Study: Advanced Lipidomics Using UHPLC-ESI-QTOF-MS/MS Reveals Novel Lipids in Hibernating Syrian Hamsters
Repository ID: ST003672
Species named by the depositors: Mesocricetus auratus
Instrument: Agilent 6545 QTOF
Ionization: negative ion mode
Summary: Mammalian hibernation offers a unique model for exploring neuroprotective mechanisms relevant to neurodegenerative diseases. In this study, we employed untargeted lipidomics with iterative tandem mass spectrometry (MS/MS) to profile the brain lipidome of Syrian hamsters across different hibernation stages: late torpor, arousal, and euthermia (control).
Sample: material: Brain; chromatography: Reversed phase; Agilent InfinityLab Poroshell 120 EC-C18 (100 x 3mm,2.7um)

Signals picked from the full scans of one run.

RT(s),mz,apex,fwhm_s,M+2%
151,431.314,6.3e2,6,-
151,380.280,2.2e3,5,-
151,534.319,8.1e2,3,-
151,620.357,6.4e2,3,-
151,491.337,6.2e2,8,-
152,473.283,2.1e3,3,-
152,296.259,6.4e2,4,-
152,394.295,3.7e3,3,-
152,395.298,1.3e3,2,-
152,419.316,8.3e2,5,-
152,535.303,7.4e2,4,-
152,531.270,7.1e2,4,-
152,373.270,7.2e2,5,-
152,429.286,2.8e3,4,-
153,676.344,7.2e2,3,-
153,638.364,6.5e2,9,-
153,654.362,2.2e3,4,20
153,475.288,7.7e2,4,-
153,684.407,7.1e2,5,-
153,670.391,6.6e2,6,-
153,769.377,1.1e3,4,-
153,543.353,8.7e2,6,-
154,652.381,8.8e2,6,-
155,463.282,2.9e3,3,-
155,593.345,1.2e3,4,-
155,680.341,1.0e3,5,-
155,650.367,9.5e2,4,-
155,496.342,7.0e2,4,-
155,662.363,6.4e2,6,-
155,421.295,6.3e2,13,-
155,668.376,1.8e3,4,-
155,341.268,8.7e2,5,-
155,499.329,8.5e2,4,-
155,580.361,3.8e3,4,8
155,412.342,1.2e3,4,-
155,690.360,6.1e2,4,-
155,413.344,5.9e2,3,-
156,518.289,9.4e2,5,-
156,682.362,7.7e2,9,-
156,718.353,1.4e3,5,-
156,568.325,1.4e3,4,-
156,480.312,1.3e3,5,-
156,491.239,1.1e3,4,-
156,428.338,1.0e3,6,-
156,340.255,8.2e2,4,-
156,800.355,7.0e2,3,-
156,425.326,6.2e2,5,-
156,339.253,3.0e3,4,-
156,536.299,8.6e2,3,-
156,592.322,7.7e2,4,-
156,666.362,6.2e2,9,-
158,319.228,1.5e3,5,-
158,573.319,6.0e2,5,-
158,622.372,2.3e3,4,-
158,429.299,9.7e2,5,-
158,730.510,8.4e2,4,-
158,704.374,5.8e2,6,-
158,731.513,6.4e2,3,-
159,371.280,5.9e2,6,-
159,582.341,8.4e2,5,-
159,489.304,1.6e3,5,-
159,323.258,1.2e3,4,-
159,557.302,6.9e2,4,-
159,500.346,6.4e2,5,-
159,417.315,6.2e2,6,-
159,506.296,7.2e2,6,-
160,417.303,9.7e2,4,-
160,550.316,8.4e2,5,-
160,395.239,8.3e2,3,-
160,327.290,6.4e2,4,-
160,413.292,8.6e2,2,-
160,636.388,3.5e3,3,-
160,321.244,2.1e3,3,-
160,349.237,7.5e2,4,-
160,718.390,7.3e2,6,-
160,350.306,7.0e2,4,-
160,586.291,6.0e2,5,-
161,499.342,1.5e3,6,-
161,228.205,1.2e3,4,-
161,410.327,9.9e2,5,-
161,347.242,6.4e2,4,-
161,638.331,6.0e2,5,-
161,724.303,8.0e2,4,-
161,560.296,3.7e3,4,-
161,111.004,1.3e3,51,-
161,616.283,1.1e3,4,-
161,607.361,7.3e2,3,-
161,648.387,7.0e2,6,-
161,535.285,7.0e2,4,-
161,363.265,6.8e2,4,-
161,642.299,1.8e3,4,-
161,431.303,8.1e2,5,-
161,664.281,6.4e2,3,-
162,419.316,1.9e3,4,-
162,500.277,7.2e2,4,-
162,369.263,7.2e2,5,-
162,534.280,1.7e3,4,-
162,345.262,1.1e3,4,-
162,455.301,1.1e3,4,-
162,504.308,6.6e2,4,-
163,449.326,3.2e3,4,-
163,389.303,7.9e2,5,-
164,413.299,6.3e2,8,-
164,405.286,6.7e2,3,-
165,354.300,1.5e3,3,-
165,528.309,1.0e3,3,-
165,327.253,6.8e2,7,-
166,325.274,1.6e3,9,-
166,369.301,1.4e3,6,-
166,353.269,1.2e3,3,-
166,587.335,8.8e2,4,-
166,417.321,6.8e2,7,-
166,457.316,6.6e2,8,-
166,199.170,6.4e2,23,-
166,744.367,6.1e2,7,-
166,473.322,5.8e2,5,-
167,491.337,1.6e3,5,-
167,662.365,1.4e3,4,-
167,399.270,1.3e3,84,-
167,684.311,1.1e3,4,-
167,698.327,9.7e2,4,-
167,407.257,9.5e2,4,-
167,387.287,6.6e2,4,-
167,730.388,6.3e2,6,-
167,602.307,3.3e3,4,-
167,514.323,6.7e2,11,-
167,353.306,6.2e2,4,-
167,131.034,5.9e2,58,-
167,476.297,5.7e2,4,-
168,780.328,6.8e2,4,-
168,588.338,6.1e2,3,-
168,616.323,2.9e3,3,-
168,515.321,1.1e3,5,-
168,729.383,1.1e3,5,-
168,532.312,7.8e2,4,-
168,509.348,7.5e2,6,-
168,766.313,5.9e2,4,-
169,305.248,1.1e3,3,-
169,621.376,8.8e2,3,-
169,349.235,1.0e3,5,-
169,638.366,6.4e2,5,-
169,340.203,5.7e2,7,-
169,416.300,9.4e2,4,-
169,596.320,6.6e2,5,-
169,437.268,6.2e2,3,-
169,407.316,5.9e2,5,-
169,697.358,9.4e2,5,-
169,413.292,8.1e2,4,-
169,324.262,5.8e2,6,-
169,415.306,5.8e2,4,-
170,640.346,3.2e3,5,-
170,608.320,2.4e3,4,14
170,630.301,1.2e3,4,-
170,434.335,5.7e2,9,-
171,489.277,8.2e2,3,-
171,728.378,7.1e2,4,-
171,652.380,5.7e2,4,-
171,433.331,1.9e3,4,-
171,424.314,9.6e2,13,-
171,564.330,8.9e2,4,-
171,394.904,6.2e2,18,-
172,387.276,7.4e2,3,-
172,401.302,2.8e3,5,-
172,560.297,2.2e3,4,-
172,642.300,1.2e3,5,-
172,506.288,8.1e2,3,-
172,382.296,8.0e2,7,-
172,607.326,7.3e2,4,-
172,389.296,6.8e2,8,-
172,714.515,6.4e2,3,-
172,323.259,1.9e3,6,-
172,65.002,7.6e2,4,-
172,480.325,6.6e2,3,-
172,681.323,6.1e2,5,-
173,127.076,6.2e2,4,-
174,620.357,9.1e2,5,-
174,628.284,8.1e2,5,-
174,621.342,1.5e3,4,-
174,547.285,5.7e2,4,-
174,387.283,8.1e2,3,-
174,655.421,7.1e2,4,-
174,99.023,7.0e2,18,-
175,329.248,1.5e3,4,-
175,546.281,1.7e3,5,-
175,692.412,6.2e2,3,-
175,433.272,1.7e3,4,-
175,341.306,2.1e3,4,-
175,389.300,1.1e3,4,-
175,417.320,7.9e2,4,-
175,143.071,6.1e2,20,-
176,423.311,2.8e3,17,-
176,602.346,7.8e2,4,-
176,340.285,7.0e2,5,-
176,371.291,6.3e2,6,-
177,534.319,2.7e3,4,-
177,387.276,6.5e2,4,-
177,354.265,6.1e2,5,-
177,525.353,1.6e3,4,20
177,431.312,1.1e3,7,-
177,124.966,6.2e2,16,-
177,416.324,8.0e2,5,-
178,468.303,8.1e2,21,-
178,413.298,7.0e2,6,-
178,622.371,1.6e3,3,-
178,101.060,6.4e2,3,-
178,638.367,5.7e2,6,-
178,576.366,3.1e3,3,11
178,549.339,1.1e3,3,-
178,277.216,6.7e2,5,-
179,545.369,7.3e2,4,-
179,375.275,1.0e3,3,-
179,135.031,7.2e2,4,-
180,415.321,2.0e3,7,-
180,718.429,6.0e2,4,-
180,635.359,6.0e2,4,-
181,408.312,1.3e3,6,-
181,508.304,1.0e3,3,-
181,634.372,8.6e2,5,-
181,725.388,5.7e2,4,-
181,692.379,5.7e2,11,-
182,680.389,7.3e2,6,-
182,491.337,1.2e3,5,-
182,692.450,9.0e2,5,-
182,427.285,7.1e2,2,-
182,313.274,9.2e2,5,-
182,504.309,6.8e2,7,-
182,417.289,5.8e2,5,-
183,636.352,1.6e3,5,-
183,389.305,1.3e3,4,-
183,451.283,1.3e3,4,-
183,522.320,1.3e3,4,-
183,407.316,8.0e2,4,-
183,466.309,8.0e2,10,-
183,512.354,7.7e2,7,-
183,151.025,6.3e2,5,-
183,443.310,5.8e2,5,-
184,353.216,3.3e3,5,56
184,1176.234,2.7e3,4,-
184,533.454,2.4e3,4,-
184,436.283,2.4e3,4,-
184,501.242,2.3e3,5,-
184,615.457,1.8e3,4,-
184,481.401,1.6e3,5,-
184,663.522,1.5e3,5,-
184,417.333,1.4e3,5,-
184,697.461,1.3e3,4,-
184,664.524,1.1e3,4,-
184,340.208,1.0e3,6,-
184,377.228,9.9e2,4,-
184,675.542,9.7e2,6,-
184,351.220,8.3e2,5,-
184,779.462,8.2e2,3,-
185,674.367,2.0e3,5,20
185,433.330,1.8e3,5,-
185,564.330,1.8e3,5,-
185,583.245,1.4e3,5,-
185,321.242,1.2e3,5,-
185,485.347,1.1e3,5,-
185,525.342,1.0e3,5,-
185,363.230,9.8e2,5,-
185,661.526,9.5e2,6,-
185,676.543,7.8e2,5,-
185,594.485,7.0e2,5,-
185,459.231,6.0e2,6,-
185,87.005,5.9e2,30,-
185,541.234,5.6e2,4,-
186,578.346,1.9e3,4,-
186,353.305,8.2e2,6,-
186,616.363,6.3e2,3,-
186,292.203,5.7e2,8,-
187,581.348,1.5e3,4,-
187,571.493,1.2e3,2,-
187,567.331,9.9e2,5,-
187,576.366,8.9e2,5,-
187,562.351,8.7e2,3,-
187,551.358,6.7e2,3,-
187,413.300,6.5e2,5,-
187,375.275,2.3e3,4,-
187,172.998,6.1e2,23,-
188,545.369,1.9e3,3,-
188,89.024,7.0e2,7,-
188,535.307,7.5e2,3,-
188,493.296,5.7e2,2,-
188,102.965,6.8e2,14,-
189,548.336,9.4e2,4,-
189,305.248,3.8e3,3,-
189,325.275,6.2e2,5,-
189,501.343,8.8e2,4,-
189,902.503,7.0e2,28,-
189,295.264,6.6e2,5,-
190,763.404,1.3e3,3,-
190,555.514,8.2e2,3,-
190,549.323,8.6e2,5,-
190,293.248,7.5e2,4,-
190,637.356,6.2e2,5,-
190,668.378,6.1e2,6,-
191,298.275,2.2e3,3,-
191,554.514,1.3e3,3,-
191,636.352,2.4e3,4,-
191,441.322,6.5e2,4,-
191,477.298,1.5e3,4,-
191,87.006,6.2e2,1,-
191,512.353,6.0e2,24,-
192,650.367,2.4e3,4,-
192,429.321,7.7e2,3,-
192,599.379,5.8e2,6,-
192,382.296,1.6e3,4,-
192,537.342,7.3e2,4,-
192,385.306,6.7e2,7,-
192,581.345,5.8e2,5,-
192,533.286,1.1e3,3,-
192,652.382,7.1e2,4,-
192,457.317,1.0e3,3,-
192,185.081,6.6e2,26,-
193,462.299,1.6e3,4,-
193,519.291,6.0e2,10,-
193,638.372,6.3e2,3,-
193,531.353,6.1e2,5,-
193,525.343,2.6e3,3,-
193,509.348,1.5e3,7,-
193,580.530,1.2e3,3,-
193,669.379,8.9e2,4,-
193,408.919,6.0e2,33,-
194,559.348,1.1e3,5,-
194,608.361,8.8e2,7,-
194,588.339,6.3e2,5,-
194,678.398,5.7e2,6,-
194,545.369,3.8e3,4,-
194,551.359,1.9e3,4,-
194,543.354,1.2e3,5,-
195,499.364,1.4e3,4,-
195,573.362,1.3e3,6,-
195,604.361,1.1e3,5,-
195,501.342,1.4e3,4,-
195,366.226,9.5e2,6,-
195,485.247,7.2e2,6,-
195,713.571,6.1e2,6,-
196,527.257,3.0e3,6,-
196,667.489,2.7e3,3,-
196,689.538,2.3e3,6,-
196,1202.249,2.0e3,5,-
196,749.492,1.7e3,3,-
196,507.416,1.7e3,6,-
196,701.557,1.4e3,7,30
196,281.969,1.4e3,5,-
196,389.246,1.4e3,6,-
196,609.261,1.4e3,6,-
196,687.541,1.2e3,7,-
196,347.257,1.1e3,7,-
196,582.376,1.0e3,5,-
196,281.819,8.5e2,4,-
196,282.925,8.3e2,3,-
196,691.261,6.1e2,6,-
196,567.249,5.9e2,6,-
196,620.500,5.9e2,6,-
197,377.236,1.1e3,6,-
197,606.376,1.0e3,3,-
197,403.245,9.1e2,5,-
197,831.495,7.9e2,5,-
197,913.494,7.8e2,4,-
197,471.333,3.7e3,5,13
197,419.283,8.6e2,7,-
197,321.240,8.6e2,4,-
197,576.330,7.6e2,6,-
198,493.318,6.0e2,5,-
198,563.335,8.3e2,7,-
198,463.327,6.8e2,4,-
199,527.358,1.7e3,6,-
199,477.298,1.4e3,4,-
200,475.342,1.8e3,4,-
200,606.546,3.5e3,4,-
200,607.547,2.2e3,4,-
200,413.305,8.6e2,4,-
200,491.336,2.4e3,4,-
200,745.500,5.7e2,3,-
200,365.266,5.7e2,2,-
201,489.320,8.4e2,4,-
201,131.034,6.6e2,14,-
201,981.517,5.7e2,24,-
201,580.530,5.7e2,2,-
202,480.311,3.7e3,4,-
202,585.365,8.8e2,5,-
202,698.422,6.8e2,5,-
202,415.319,8.2e2,4,-
202,324.290,2.9e3,5,-
202,503.319,1.0e3,4,-
203,520.311,6.4e2,4,-
203,608.392,6.9e2,5,-
203,89.024,6.9e2,6,-
204,585.509,3.0e3,4,12
204,612.528,1.7e3,4,-
204,524.431,8.5e2,4,-
204,423.271,7.6e2,4,-
204,525.380,6.0e2,4,-
204,601.350,6.8e2,4,-
204,707.545,5.8e2,2,-
204,613.540,3.0e3,4,12
204,375.272,2.5e3,3,43
204,395.278,1.2e3,4,-
204,397.274,1.2e3,4,-
